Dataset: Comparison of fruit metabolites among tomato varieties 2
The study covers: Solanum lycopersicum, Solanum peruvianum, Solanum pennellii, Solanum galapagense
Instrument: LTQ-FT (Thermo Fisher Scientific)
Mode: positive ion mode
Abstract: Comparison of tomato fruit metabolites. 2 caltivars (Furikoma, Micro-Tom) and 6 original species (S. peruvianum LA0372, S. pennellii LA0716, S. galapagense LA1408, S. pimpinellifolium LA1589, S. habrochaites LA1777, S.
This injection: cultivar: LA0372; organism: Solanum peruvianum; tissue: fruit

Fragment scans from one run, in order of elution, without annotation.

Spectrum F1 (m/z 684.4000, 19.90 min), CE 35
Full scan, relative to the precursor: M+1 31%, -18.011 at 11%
dominant (above 50% of base peak) | 522.1929, 535.7938, 623.7001, 624.3782, 666.2331
major (20-50%) | 342.2286, 528.1190, 536.6182, 543.5329, 553.7182, 608.2895, 648.3444
minor (5-20%) | 400.1336, 472.0740, 476.3367, 571.2198, 603.0568, 617.7874, 619.2905, 637.1589, 660.6822, 670.3482

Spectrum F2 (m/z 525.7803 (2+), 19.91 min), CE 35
dominant (above 50% of base peak) | 363.2975, 481.8378, 507.1348
major (20-50%) | 171.2108, 177.0798, 236.1411, 287.0264, 290.0410, 348.3785, 364.4884, 376.3603, 385.7716, 516.8544, 550.7968, 681.1174
minor (5-20%) | 214.0736, 277.5569, 299.4412, 345.0531, 390.9418, 428.2248, 1030.6448

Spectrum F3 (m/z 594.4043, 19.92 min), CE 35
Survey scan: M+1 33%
dominant (above 50% of base peak) | 576.3691

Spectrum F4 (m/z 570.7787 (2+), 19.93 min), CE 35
dominant (above 50% of base peak) | 541.3658, 542.0638
minor (5-20%) | 408.3099, 483.0719, 492.1539, 506.0931, 539.5169, 561.5905
trace (below 5%) | 376.4534, 407.6534, 410.5441, 457.7206, 462.6974, 515.5822, 527.0544, 543.2663, 552.3397, 562.4346, 729.6517, 912.4910

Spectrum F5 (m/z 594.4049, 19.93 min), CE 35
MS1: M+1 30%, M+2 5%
dominant (above 50% of base peak) | 576.4002

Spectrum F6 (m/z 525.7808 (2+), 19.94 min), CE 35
dominant (above 50% of base peak) | 363.0303, 489.2165, 507.2819
major (20-50%) | 207.0300, 325.3958, 348.2008, 349.1533, 350.3242, 376.0166, 402.5756, 459.2717, 467.0721, 501.2913, 508.4794, 515.2094, 516.8112, 641.2103, 683.9268, 792.2379
minor (5-20%) | 347.1876, 444.6988, 477.0994

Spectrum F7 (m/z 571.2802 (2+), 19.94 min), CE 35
dominant (above 50% of base peak) | 541.9683
major (20-50%) | 561.9466
minor (5-20%) | 409.1040, 492.3239, 506.2477, 541.1816, 553.3389
trace (below 5%) | 353.0886, 383.9955, 387.6284, 406.9742, 438.3488, 440.9133, 449.1837, 483.6893, 499.0842, 519.4785, 542.9525, 550.9849, 554.3890, 557.2298, 667.5499

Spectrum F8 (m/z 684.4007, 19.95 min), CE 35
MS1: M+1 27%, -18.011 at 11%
dominant (above 50% of base peak) | 666.2266
major (20-50%) | 325.0767, 504.1320, 522.2687, 554.5303, 603.1222, 605.5464, 624.5463, 637.2225, 648.5411
minor (5-20%) | 397.4099, 416.3251, 418.0867, 429.0151, 486.0967, 520.8951, 535.7059, 542.3498, 559.7903, 622.3020, 654.9595, 667.5266

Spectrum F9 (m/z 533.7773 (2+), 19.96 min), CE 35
dominant (above 50% of base peak) | 209.1966, 371.0469
major (20-50%) | 191.2768, 497.4314, 515.0599
minor (5-20%) | 294.2419, 330.9633, 353.1581, 370.3434, 387.3740, 412.2118, 413.2395, 466.5394, 477.7261, 480.0110, 499.1177, 513.2433, 515.9798, 525.4846, 674.6575, 726.3783, 961.3035

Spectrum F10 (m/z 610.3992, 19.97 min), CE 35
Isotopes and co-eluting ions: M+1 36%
dominant (above 50% of base peak) | 592.3755
minor (5-20%) | 398.3760
trace (below 5%) | 397.2534, 448.2173, 449.2794

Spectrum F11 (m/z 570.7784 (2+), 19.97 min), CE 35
dominant (above 50% of base peak) | 541.5056
minor (5-20%) | 539.3924, 542.4774
trace (below 5%) | 390.3511, 408.2391, 482.6595, 483.5715, 491.8831, 506.5639, 552.1944, 561.2941, 562.3254

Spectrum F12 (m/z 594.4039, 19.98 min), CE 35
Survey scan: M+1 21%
dominant (above 50% of base peak) | 576.3759
trace (below 5%) | 255.1966, 256.2759, 546.5195, 547.3212

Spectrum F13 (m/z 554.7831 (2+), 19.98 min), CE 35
dominant (above 50% of base peak) | 536.2535, 545.3529, 548.2022
major (20-50%) | 363.2523, 514.2078, 533.2554, 542.5060, 690.9837
minor (5-20%) | 365.0303, 482.5823, 484.8813, 490.0562, 534.8415, 537.4995, 538.3265, 576.6845, 612.4155, 619.2991, 621.9396, 632.5323, 677.3015, 1051.6667

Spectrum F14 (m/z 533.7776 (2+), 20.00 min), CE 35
dominant (above 50% of base peak) | 371.1554, 515.4564, 516.1608
major (20-50%) | 362.2194, 388.2242, 426.5205, 466.6213, 473.2600, 497.9581, 524.2784
minor (5-20%) | 191.4712, 209.2991, 223.3950, 244.9853, 293.2730, 307.1989, 372.4158, 377.1016, 383.5333, 451.1681, 503.1089, 514.8558

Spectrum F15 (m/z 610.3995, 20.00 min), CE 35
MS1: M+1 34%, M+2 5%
dominant (above 50% of base peak) | 592.3942
trace (below 5%) | 398.2985, 449.2606

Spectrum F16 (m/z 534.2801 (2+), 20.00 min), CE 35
dominant (above 50% of base peak) | 387.2044, 516.4637
major (20-50%) | 489.9147, 498.7453
minor (5-20%) | 259.1674, 266.3043, 267.1815, 272.6653, 286.1444, 345.7889, 369.3030, 372.3027, 374.4648, 377.3872, 391.2336, 405.2377, 414.1991, 434.2189, 467.4277, 515.7879, 705.3350, 801.6259

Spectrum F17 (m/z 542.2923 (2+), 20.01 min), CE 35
dominant (above 50% of base peak) | 524.2033, 737.8481
major (20-50%) | 247.2440, 248.1841, 365.1270, 387.4490, 457.2373, 459.1918, 475.9202, 480.2952, 506.1190, 510.4860, 530.2463, 533.8104
minor (5-20%) | 291.1350, 297.3615, 342.2988, 383.6806, 423.1664, 470.2736, 736.5699, 1067.5027

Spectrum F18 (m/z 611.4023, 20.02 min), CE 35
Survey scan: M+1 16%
dominant (above 50% of base peak) | 593.3784
minor (5-20%) | 303.1353

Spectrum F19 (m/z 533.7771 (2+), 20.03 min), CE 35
dominant (above 50% of base peak) | 370.1982, 371.2554, 497.9604, 515.1562
major (20-50%) | 387.1926, 404.8530, 466.3327, 473.8973, 489.3422, 490.0751, 501.5745, 516.3087
minor (5-20%) | 209.1703, 245.2561, 369.0322, 372.4584, 378.9067, 411.9145, 446.3478, 456.3846, 479.2935, 484.3824

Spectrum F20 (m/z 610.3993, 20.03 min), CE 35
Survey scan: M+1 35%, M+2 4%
dominant (above 50% of base peak) | 592.4267
trace (below 5%) | 397.1591, 398.3058, 448.2551, 449.3115

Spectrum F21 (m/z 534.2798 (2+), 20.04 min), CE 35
dominant (above 50% of base peak) | 387.2429, 516.1638
major (20-50%) | 294.1467, 369.2429, 372.2460, 498.0329
minor (5-20%) | 222.0315, 284.2626, 312.0814, 341.5690, 402.7572, 466.8632, 469.0418, 474.2937, 485.4720, 489.7618, 490.4769, 498.8660, 502.2077, 517.5737, 653.8200, 836.0462

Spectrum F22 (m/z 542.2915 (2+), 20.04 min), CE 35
dominant (above 50% of base peak) | 524.1371, 737.7925
major (20-50%) | 532.8774, 533.8655
minor (5-20%) | 247.3176, 248.1507, 346.8743, 363.2988, 457.2822, 458.1652, 461.3843, 492.4885, 507.3030, 510.1133, 521.0612, 525.1131, 525.7722, 526.6423, 528.0919, 680.7043, 736.6472, 759.4194

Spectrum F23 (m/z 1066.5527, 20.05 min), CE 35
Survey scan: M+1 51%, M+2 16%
dominant (above 50% of base peak) | 1048.4458
trace (below 5%) | 430.4111

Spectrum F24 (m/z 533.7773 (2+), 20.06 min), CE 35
dominant (above 50% of base peak) | 387.1959, 412.3426, 497.6076, 515.2447
major (20-50%) | 209.1228, 284.1561, 353.1217, 371.0259, 452.2318, 489.7786, 498.3618, 516.2717
minor (5-20%) | 215.2245, 285.8158, 341.1358, 364.6048, 369.2838, 388.8489, 478.8575, 524.6526, 610.5117, 836.2171

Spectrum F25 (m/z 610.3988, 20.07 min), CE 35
dominant (above 50% of base peak) | 592.4287
minor (5-20%) | 397.2435, 398.2341, 448.3739, 449.2903, 578.2900
trace (below 5%) | 435.2255, 437.1976

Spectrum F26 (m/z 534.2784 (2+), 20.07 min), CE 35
dominant (above 50% of base peak) | 387.1919, 516.2918
major (20-50%) | 369.3160, 594.2576, 836.2656
minor (5-20%) | 231.1635, 284.3546, 294.1514, 341.3474, 372.0603, 395.6983, 413.2365, 432.4531, 480.2914, 485.2360, 490.0091, 498.3026, 515.5859, 517.3104, 525.0197, 576.4370, 581.2651

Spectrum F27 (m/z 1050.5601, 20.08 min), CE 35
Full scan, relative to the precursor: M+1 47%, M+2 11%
dominant (above 50% of base peak) | 1032.4938
minor (5-20%) | 414.4330, 576.4487
trace (below 5%) | 432.2049, 594.4243, 900.4233

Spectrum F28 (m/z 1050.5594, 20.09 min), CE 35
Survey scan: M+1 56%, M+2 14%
dominant (above 50% of base peak) | 1032.4445
minor (5-20%) | 414.4044, 576.3937
trace (below 5%) | 432.3560, 594.4828

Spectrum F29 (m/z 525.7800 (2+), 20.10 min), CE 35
dominant (above 50% of base peak) | 156.2421, 374.3328, 489.1435, 508.3295, 517.8623
major (20-50%) | 161.2416, 223.1954, 235.2121, 259.2162, 295.2588, 327.0270, 345.2249, 350.8953, 364.2131, 419.1653, 437.6588, 463.0099, 473.4250, 481.6088, 496.7248
minor (5-20%) | 271.3181, 396.0817

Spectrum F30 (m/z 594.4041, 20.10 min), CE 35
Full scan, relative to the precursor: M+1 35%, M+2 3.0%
dominant (above 50% of base peak) | 576.4985
trace (below 5%) | 435.2494

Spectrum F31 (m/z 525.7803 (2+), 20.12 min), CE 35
dominant (above 50% of base peak) | 270.7654, 364.5851, 434.9617, 450.1113, 479.3615, 489.0541
major (20-50%) | 163.0693, 338.4534, 345.8333, 351.1912, 356.3823, 358.9039, 378.2913, 455.4620, 464.7700, 481.4999, 495.2950, 503.3958, 508.0864, 525.7817, 576.5269, 1030.4941

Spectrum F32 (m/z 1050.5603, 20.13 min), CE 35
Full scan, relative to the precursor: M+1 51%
dominant (above 50% of base peak) | 1032.4678
minor (5-20%) | 414.3867, 432.3664, 576.3994
trace (below 5%) | 594.4210

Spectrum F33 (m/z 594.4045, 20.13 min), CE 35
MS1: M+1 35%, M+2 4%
dominant (above 50% of base peak) | 576.4074
trace (below 5%) | 435.2908, 577.2336

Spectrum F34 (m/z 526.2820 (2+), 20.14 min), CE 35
dominant (above 50% of base peak) | 364.1898, 466.1455, 476.8204, 495.0045, 508.4078
major (20-50%) | 163.1135, 229.1499, 274.3023, 323.1173, 328.2623, 345.1910, 471.5905, 481.1899, 482.7256, 498.3483, 507.2761, 517.6705
minor (5-20%) | 314.7949, 396.8596, 425.2120, 490.0273, 925.7776

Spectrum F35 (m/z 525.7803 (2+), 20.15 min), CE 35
dominant (above 50% of base peak) | 482.1711, 507.6777
major (20-50%) | 275.6259, 285.3777, 288.9882, 302.1868, 321.3489, 326.8174, 345.5639, 367.0025, 425.2026, 435.4810, 459.9256, 465.1760, 471.5494, 479.5175, 489.7032, 574.5645
minor (5-20%) | 368.5057, 481.1041, 507.0248, 508.3646

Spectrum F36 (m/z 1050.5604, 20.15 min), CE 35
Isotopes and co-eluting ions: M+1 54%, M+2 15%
dominant (above 50% of base peak) | 1032.5316
minor (5-20%) | 414.3825, 432.2978, 576.4108
trace (below 5%) | 594.3851, 918.4260

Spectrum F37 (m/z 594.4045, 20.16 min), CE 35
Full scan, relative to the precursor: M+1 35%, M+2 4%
dominant (above 50% of base peak) | 576.3854
trace (below 5%) | 577.3505

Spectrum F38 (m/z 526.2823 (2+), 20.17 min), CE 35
dominant (above 50% of base peak) | 364.3870, 508.1402
major (20-50%) | 346.1372, 357.9083, 384.7815, 397.3546, 405.8485, 472.0106, 516.8057, 517.7885, 888.2249, 969.5566
minor (5-20%) | 291.9226, 327.2728, 347.2085, 389.1835, 452.2255, 461.3374, 509.8565, 518.5336, 717.4644, 925.5838

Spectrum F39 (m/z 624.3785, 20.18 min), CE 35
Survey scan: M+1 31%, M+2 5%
dominant (above 50% of base peak) | 606.3677
minor (5-20%) | 255.2235, 273.2881, 435.2054
trace (below 5%) | 426.2935, 444.3184

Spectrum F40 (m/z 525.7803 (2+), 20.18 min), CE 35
dominant (above 50% of base peak) | 507.2800
major (20-50%) | 265.3751, 281.2157, 363.2598, 437.3234, 508.0297
minor (5-20%) | 259.2249, 272.9676, 311.6076, 318.3704, 325.1174, 341.4841, 344.1839, 346.2396, 351.2996, 432.9579, 445.2411, 463.2960, 471.3339, 489.2692, 560.2592, 635.0084

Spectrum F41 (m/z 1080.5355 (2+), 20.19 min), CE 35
dominant (above 50% of base peak) | 444.4166, 462.3977, 624.3082
major (20-50%) | 606.3633, 843.3423, 852.3066
minor (5-20%) | 570.4481, 762.2262, 768.3469, 771.3185, 786.4395, 900.2460, 918.2222, 930.3335, 990.3557, 999.3204, 1014.2756, 1062.3662, 1536.5317
trace (below 5%) | 738.3149, 948.2877, 1005.2937

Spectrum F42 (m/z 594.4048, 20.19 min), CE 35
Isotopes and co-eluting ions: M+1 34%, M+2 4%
dominant (above 50% of base peak) | 576.4037
minor (5-20%) | 255.3223
trace (below 5%) | 577.1952

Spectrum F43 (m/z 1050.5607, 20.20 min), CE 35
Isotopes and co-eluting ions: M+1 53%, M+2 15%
dominant (above 50% of base peak) | 1032.4563
minor (5-20%) | 414.2341, 432.3920, 576.4812
trace (below 5%) | 594.2953, 870.5511, 888.4180, 900.4962, 918.3025

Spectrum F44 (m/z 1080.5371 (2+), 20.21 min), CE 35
dominant (above 50% of base peak) | 444.3412, 462.2879, 606.2981, 624.3101
major (20-50%) | 843.2382, 852.2958
minor (5-20%) | 570.2888, 738.2311, 762.2556, 768.2548, 771.3869, 786.3346, 900.1715, 918.3162, 930.1877, 990.3323, 999.3079, 1014.3551, 1062.1965, 1536.3179
trace (below 5%) | 588.3921, 732.4434

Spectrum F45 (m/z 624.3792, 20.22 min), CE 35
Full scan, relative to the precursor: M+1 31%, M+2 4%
dominant (above 50% of base peak) | 606.3353
minor (5-20%) | 255.3026, 273.1904, 435.2071, 444.2552
trace (below 5%) | 426.3732

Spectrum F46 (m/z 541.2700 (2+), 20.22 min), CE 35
dominant (above 50% of base peak) | 522.9572, 736.4120
major (20-50%) | 378.7341, 500.3356, 504.8528, 913.5392
minor (5-20%) | 273.3699, 311.1663, 343.2186, 375.2123, 380.5335, 414.4090, 425.2607, 440.3521, 469.7341, 476.0378, 477.0029, 482.4813, 486.3704, 497.1347, 511.3137, 560.2632

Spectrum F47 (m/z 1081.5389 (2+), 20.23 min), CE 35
dominant (above 50% of base peak) | 444.3459, 462.3185, 624.4837, 852.6901
major (20-50%) | 445.4267, 463.2802, 606.3414, 607.3255, 625.4340, 843.6552, 990.8029, 999.8015
minor (5-20%) | 762.6168, 768.3196, 769.4071, 771.6400, 772.3013, 787.2832, 844.4807, 853.4067, 900.1890, 1063.1697

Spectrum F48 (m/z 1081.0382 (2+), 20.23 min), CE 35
dominant (above 50% of base peak) | 462.2820, 606.3928, 624.3337
major (20-50%) | 444.3480, 852.6593
minor (5-20%) | 445.4267, 463.3312, 607.3992, 625.4752, 762.2139, 762.8242, 768.2590, 769.4523, 771.5674, 786.1713, 843.2332, 843.8916, 900.3342, 918.2839, 990.6584, 999.7820, 1062.6365

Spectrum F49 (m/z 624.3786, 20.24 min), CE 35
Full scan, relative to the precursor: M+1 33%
dominant (above 50% of base peak) | 606.3759
minor (5-20%) | 255.2285, 273.1779, 435.1578
trace (below 5%) | 426.2932, 444.3668

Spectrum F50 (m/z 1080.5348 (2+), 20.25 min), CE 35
dominant (above 50% of base peak) | 444.3982, 462.3274, 606.2722, 624.3099
major (20-50%) | 843.3528, 852.3942
minor (5-20%) | 426.3636, 570.3462, 738.3022, 762.2913, 768.3885, 771.2645, 786.3644, 900.3174, 918.3315, 930.3806, 948.1823, 990.1757, 999.2959, 1062.1906, 1536.4867
trace (below 5%) | 1242.3252

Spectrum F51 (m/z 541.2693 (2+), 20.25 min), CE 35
dominant (above 50% of base peak) | 736.5573
minor (5-20%) | 491.3420, 509.6391, 525.7083, 680.1335
trace (below 5%) | 481.9963, 497.5510, 522.3784, 523.2755, 582.5756

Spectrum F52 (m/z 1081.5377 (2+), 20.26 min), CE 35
dominant (above 50% of base peak) | 444.2992, 462.3264, 624.3663
major (20-50%) | 445.3578, 463.3176, 606.2894, 607.4187, 625.3356, 843.7178, 852.2891, 853.0330, 999.6992
minor (5-20%) | 762.5783, 768.2769, 771.6498, 786.3846, 900.2456, 990.6805, 991.3550, 1014.9346, 1062.3464, 1063.2969

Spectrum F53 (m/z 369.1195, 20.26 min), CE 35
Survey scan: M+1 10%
dominant (above 50% of base peak) | 177.0448
minor (5-20%) | 145.0454

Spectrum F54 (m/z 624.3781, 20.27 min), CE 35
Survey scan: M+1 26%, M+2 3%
dominant (above 50% of base peak) | 606.3721
minor (5-20%) | 255.2469, 273.2438, 435.2043
trace (below 5%) | 426.3746, 444.2651

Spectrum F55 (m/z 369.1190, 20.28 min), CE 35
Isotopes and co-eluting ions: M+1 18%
dominant (above 50% of base peak) | 177.0553
minor (5-20%) | 145.1025

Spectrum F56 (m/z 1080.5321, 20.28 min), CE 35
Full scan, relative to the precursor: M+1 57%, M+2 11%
dominant (above 50% of base peak) | 444.3342, 462.3302, 1062.4097
major (20-50%) | 606.3546, 624.2516, 786.1882, 852.2977
minor (5-20%) | 576.4492, 594.5317, 624.9620, 705.2812, 738.2528, 762.1138, 768.2295, 771.3480, 843.2723, 900.1329, 918.1382, 930.2914, 948.0819, 999.3020, 1014.3403

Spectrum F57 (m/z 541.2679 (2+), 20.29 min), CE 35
dominant (above 50% of base peak) | 736.6146
minor (5-20%) | 491.3634, 509.8344, 525.7073, 680.0722, 737.4150
trace (below 5%) | 404.7293, 498.0085

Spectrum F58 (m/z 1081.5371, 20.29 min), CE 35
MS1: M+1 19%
dominant (above 50% of base peak) | 444.4333, 462.2493, 463.3299, 606.4332, 624.3199, 625.3147, 852.8296
major (20-50%) | 607.3152, 732.7997, 762.4147, 768.3558, 835.2697, 844.6573, 879.6403, 931.2267, 990.9529, 999.9830, 1062.1541, 1063.5109
minor (5-20%) | 577.4343, 901.2621, 919.1808

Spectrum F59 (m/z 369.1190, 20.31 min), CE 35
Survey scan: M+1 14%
dominant (above 50% of base peak) | 177.0963
minor (5-20%) | 145.1093, 193.1036
trace (below 5%) | 215.0716, 235.0995, 309.3367, 333.0348, 351.1776

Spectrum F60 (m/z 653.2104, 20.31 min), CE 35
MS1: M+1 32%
dominant (above 50% of base peak) | 592.3871
major (20-50%) | 593.3775
minor (5-20%) | 574.3682, 575.3702, 634.5213, 635.4348
trace (below 5%) | 254.9846, 307.0663, 325.1642, 412.3730, 486.6771, 490.8985, 545.2350, 591.2585, 607.2862

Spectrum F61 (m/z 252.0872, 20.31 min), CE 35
dominant (above 50% of base peak) | 134.0554, 234.0844
trace (below 5%) | 88.0715, 116.0889, 206.0302

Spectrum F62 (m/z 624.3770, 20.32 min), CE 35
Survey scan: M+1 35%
dominant (above 50% of base peak) | 606.3453
minor (5-20%) | 255.2498, 273.2628, 435.3078
trace (below 5%) | 426.2435, 444.2681

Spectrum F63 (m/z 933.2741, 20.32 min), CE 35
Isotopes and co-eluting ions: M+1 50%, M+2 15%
dominant (above 50% of base peak) | 317.1243, 771.1348
major (20-50%) | 478.9961
minor (5-20%) | 302.1200
trace (below 5%) | 625.1360
